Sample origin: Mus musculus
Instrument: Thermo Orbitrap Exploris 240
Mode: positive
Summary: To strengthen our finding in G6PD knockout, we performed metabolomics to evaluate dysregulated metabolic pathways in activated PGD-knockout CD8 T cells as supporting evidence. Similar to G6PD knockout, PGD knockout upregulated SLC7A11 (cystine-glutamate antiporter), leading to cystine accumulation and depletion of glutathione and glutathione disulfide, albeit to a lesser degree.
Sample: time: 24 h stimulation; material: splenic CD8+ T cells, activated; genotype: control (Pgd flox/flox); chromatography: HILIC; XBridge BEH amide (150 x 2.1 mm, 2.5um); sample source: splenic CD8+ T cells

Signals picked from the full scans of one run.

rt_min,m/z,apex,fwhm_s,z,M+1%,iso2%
13.09,358.025,6.8e4,6,-,-,-
13.09,234.170,6.2e4,77,-,-,-
13.09,505.078,6.0e4,5,-,-,-
13.09,498.086,5.9e4,6,-,-,-
13.09,333.060,5.9e4,6,-,-,-
13.09,247.002,5.5e4,6,-,-,-
13.09,275.134,5.3e4,10,-,-,-
13.09,268.011,4.9e4,9,-,-,-
13.09,373.015,4.5e4,7,-,-,-
13.09,464.201,4.4e4,6,-,-,-
13.11,245.007,1.2e5,8,-,-,-
13.11,350.049,1.1e5,8,-,-,-
13.11,497.102,9.8e4,6,-,-,-
13.11,219.134,8.2e4,10,-,-,-
13.11,131.047,5.6e4,9,-,-,-
13.11,502.096,5.1e4,6,-,-,-
13.11,193.975,4.9e4,11,-,-,-
13.11,352.045,4.0e4,5,-,-,-
13.13,262.128,1.8e5,6,-,-,-
13.13,175.071,1.3e5,6,-,-,-
13.13,149.080,1.2e5,14,-,-,-
13.13,276.144,1.1e5,6,-,-,-
13.13,168.077,1.1e5,13,-,-,-
13.13,454.110,1.1e5,15,-,-,-
13.13,263.017,9.2e4,10,-,-,-
13.13,316.111,7.5e4,9,-,-,-
13.15,152.032,3.1e5,12,-,-,-
13.15,364.128,1.6e5,5,-,-,-
13.15,293.145,1.4e5,10,1,13,-
13.15,385.129,7.0e4,8,-,-,-
13.15,338.093,6.5e4,11,-,-,-
13.17,151.048,3.2e5,10,-,-,-
13.17,217.129,3.0e5,7,-,-,-
13.17,185.032,2.3e5,9,-,-,-
13.17,191.040,1.4e5,12,-,-,-
13.17,315.127,1.3e5,9,-,-,-
13.17,205.129,9.2e4,12,-,-,-
13.17,337.109,4.7e4,9,-,-,-
13.17,147.069,4.2e4,11,-,-,-
13.19,442.147,1.9e5,7,-,-,-
